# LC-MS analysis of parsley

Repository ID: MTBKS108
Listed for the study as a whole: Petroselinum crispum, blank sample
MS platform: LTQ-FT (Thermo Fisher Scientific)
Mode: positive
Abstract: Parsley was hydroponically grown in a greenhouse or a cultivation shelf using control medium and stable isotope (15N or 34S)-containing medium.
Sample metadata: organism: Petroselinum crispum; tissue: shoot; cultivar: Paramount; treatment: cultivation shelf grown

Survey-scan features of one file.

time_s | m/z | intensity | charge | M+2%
6214 | 671.9627 | 4.6e4 | - | -
6214 | 1353.9998 | 4.4e4 | - | -
6214 | 1348.9172 | 4.2e4 | - | -
6214 | 480.4912 | 4.1e4 | - | -
6214 | 368.5961 | 4.0e4 | - | -
6214 | 479.8499 | 3.9e4 | - | -
6215 | 517.7171 | 1.4e5 | - | -
6215 | 675.7513 | 8.9e4 | - | -
6215 | 959.6763 | 8.6e4 | - | -
6215 | 673.2211 | 8.3e4 | - | -
6215 | 561.1960 | 8.1e4 | - | -
6215 | 502.6287 | 6.7e4 | - | -
6215 | 789.8422 | 6.7e4 | - | -
6215 | 119.8846 | 5.8e4 | - | -
6215 | 846.0730 | 5.5e4 | - | -
6215 | 520.7162 | 5.0e4 | - | -
6215 | 751.7737 | 4.4e4 | - | -
6215 | 481.7788 | 4.3e4 | - | -
6215 | 483.0734 | 4.2e4 | - | -
6215 | 560.7581 | 4.2e4 | - | -
6215 | 394.9249 | 4.1e4 | - | -
6215 | 615.7942 | 4.1e4 | - | -
6215 | 1343.8779 | 4.1e4 | - | -
6215 | 960.9581 | 4.0e4 | - | -
6215 | 559.4493 | 4.0e4 | - | -
6217 | 600.3759 | 1.2e5 | - | -
6217 | 614.3156 | 1.2e5 | - | -
6217 | 581.4002 | 8.5e4 | 1 | -
6218 | 649.4113 | 1.2e5 | 1 | -
6218 | 552.8936 | 1.1e5 | - | -
6218 | 921.4587 | 4.2e4 | - | -
6219 | 614.3274 | 1.3e5 | - | -
6219 | 633.4165 | 9.4e4 | - | -
6219 | 502.6347 | 7.0e4 | - | -
6219 | 585.4225 | 5.4e4 | - | -
6219 | 394.9309 | 5.0e4 | - | -
6219 | 368.6012 | 4.5e4 | - | -
6219 | 425.3062 | 4.1e4 | - | -
6221 | 609.2722 | 1.5e5 | 1 | 10
6221 | 632.4030 | 4.3e4 | - | -
6223 | 780.5283 | 8.1e4 | - | -
6223 | 655.3774 | 7.7e4 | 1 | -
6223 | 640.4070 | 5.0e4 | - | -
6226 | 1219.3750 | 4.1e4 | - | -
6228 | 614.3494 | 1.1e5 | - | -
6228 | 661.4113 | 9.9e4 | 1 | -
6228 | 691.1380 | 9.4e4 | - | -
6228 | 552.9158 | 8.9e4 | - | -
6228 | 789.8682 | 6.1e4 | - | -
6228 | 502.6520 | 4.9e4 | - | -
6228 | 650.4147 | 4.5e4 | - | -
6228 | 632.4086 | 4.1e4 | - | -
6229 | 610.5658 | 5.5e4 | - | -
6230 | 691.1229 | 1.3e5 | - | -
6230 | 552.8965 | 1.2e5 | - | -
6230 | 502.6343 | 8.3e4 | - | -
6230 | 119.8845 | 6.9e4 | - | -
6230 | 481.1342 | 6.5e4 | - | -
6230 | 847.0696 | 6.0e4 | - | -
6230 | 839.1620 | 5.7e4 | - | -
6230 | 921.4859 | 4.9e4 | - | -
6230 | 674.4835 | 4.4e4 | - | -
6230 | 460.7490 | 4.3e4 | - | -
6230 | 599.3622 | 4.0e4 | 1 | -
6232 | 597.3952 | 6.9e4 | 1 | -
6232 | 615.3866 | 4.1e4 | - | -
6233 | 566.4082 | 1.5e5 | 1 | -
6233 | 581.3998 | 1.1e5 | - | -
6233 | 502.6195 | 6.2e4 | - | -
6233 | 1105.7377 | 5.1e4 | - | -
6233 | 1147.8157 | 4.4e4 | 1 | 48
6233 | 921.4591 | 4.4e4 | - | -
6234 | 1165.8257 | 8.6e4 | 1 | 49
6234 | 614.3057 | 5.9e4 | - | -
6234 | 552.8782 | 5.4e4 | - | -
6234 | 394.9344 | 4.7e4 | - | -
6236 | 688.4225 | 4.6e4 | - | -
6237 | 614.3556 | 1.2e5 | - | -
6237 | 552.9229 | 1.0e5 | - | -
6237 | 502.6575 | 6.7e4 | - | -
6237 | 518.8377 | 5.3e4 | - | -
6237 | 583.3988 | 4.1e4 | - | -
6238 | 614.3334 | 1.4e5 | - | -
6238 | 552.9031 | 1.1e5 | - | -
6238 | 552.9112 | 4.8e4 | - | -
6238 | 460.7546 | 3.9e4 | - | -
6240 | 502.6405 | 7.4e4 | - | -
6240 | 789.8541 | 6.7e4 | - | -
6240 | 1105.7736 | 5.1e4 | - | -
6241 | 633.4165 | 6.8e4 | - | -
6242 | 691.1445 | 7.6e4 | - | -
6242 | 552.9186 | 7.1e4 | - | -
6244 | 507.3392 | 4.3e4 | - | -
6245 | 614.3161 | 7.8e4 | - | -
6245 | 552.8851 | 6.2e4 | - | -
6247 | 614.3215 | 9.9e4 | - | -
6247 | 552.8910 | 8.6e4 | - | -
6247 | 600.3806 | 4.7e4 | - | -
6247 | 1105.7475 | 4.2e4 | - | -
6248 | 1047.6149 | 9.1e4 | 1 | 23
6248 | 691.1050 | 8.1e4 | - | -
6248 | 505.3205 | 7.0e4 | 1 | -
6248 | 789.8302 | 4.8e4 | - | -
6248 | 411.2533 | 4.1e4 | 1 | -
6250 | 393.2040 | 5.8e4 | 1 | -
6250 | 926.5416 | 5.4e4 | - | -
6250 | 393.2428 | 5.3e4 | 1 | -
6250 | 502.6244 | 4.0e4 | - | -
6255 | 747.5058 | 1.0e5 | 1 | 18
6255 | 979.6134 | 8.8e4 | 1 | 23
6256 | 691.1442 | 5.7e4 | - | -
6256 | 909.5602 | 4.7e4 | 1 | 20
6256 | 789.8695 | 3.9e4 | - | -
6256 | 502.6531 | 3.9e4 | - | -
6258 | 954.6183 | 1.1e5 | 1 | 20
6258 | 582.4026 | 4.5e4 | - | -
6260 | 940.6017 | 9.4e4 | 1 | -
6262 | 928.5929 | 1.1e5 | - | -
6265 | 435.2898 | 1.3e5 | 1 | -
6265 | 502.6393 | 5.5e4 | - | -
6265 | 1382.2116 | 4.1e4 | - | -
6267 | 645.4163 | 6.6e4 | 1 | -
6267 | 599.3711 | 5.5e4 | 1 | -
6269 | 585.4222 | 4.4e4 | - | -
6270 | 633.4164 | 5.5e4 | 1 | -
6273 | 691.1035 | 6.9e4 | - | -
6273 | 639.4033 | 5.5e4 | 1 | -
6273 | 502.6281 | 4.9e4 | - | -
6277 | 614.3427 | 8.7e4 | - | -
6277 | 552.9089 | 7.4e4 | - | -
6277 | 502.6457 | 4.8e4 | - | -
6278 | 806.5429 | 4.6e4 | 1 | -
6280 | 651.2820 | 8.7e4 | 1 | -
6280 | 614.3580 | 7.9e4 | - | -
6280 | 552.9214 | 7.0e4 | - | -
6280 | 691.1476 | 6.8e4 | - | -
6280 | 545.3034 | 4.7e4 | 1 | -
6282 | 529.3295 | 9.6e4 | 1 | -
6282 | 584.4241 | 9.4e4 | 1 | 13
6287 | 614.3277 | 6.5e4 | - | -
6287 | 552.8962 | 5.3e4 | - | -
6291 | 282.2792 | 1.1e5 | 1 | -
6293 | 594.5643 | 1.3e5 | 1 | 8
6294 | 691.1045 | 5.8e4 | - | -
6294 | 789.8297 | 3.9e4 | - | -
6296 | 614.3052 | 6.0e4 | - | -
6298 | 614.3164 | 6.4e4 | - | -
6300 | 552.8877 | 5.7e4 | - | -
6308 | 1221.9906 | 1.1e5 | 1 | -
6308 | 1321.9828 | 9.6e4 | - | -
6308 | 1121.9969 | 8.8e4 | 1 | -
6308 | 354.3186 | 5.2e4 | 1 | -
6308 | 1022.0032 | 4.8e4 | - | -
6308 | 614.3276 | 4.1e4 | - | -
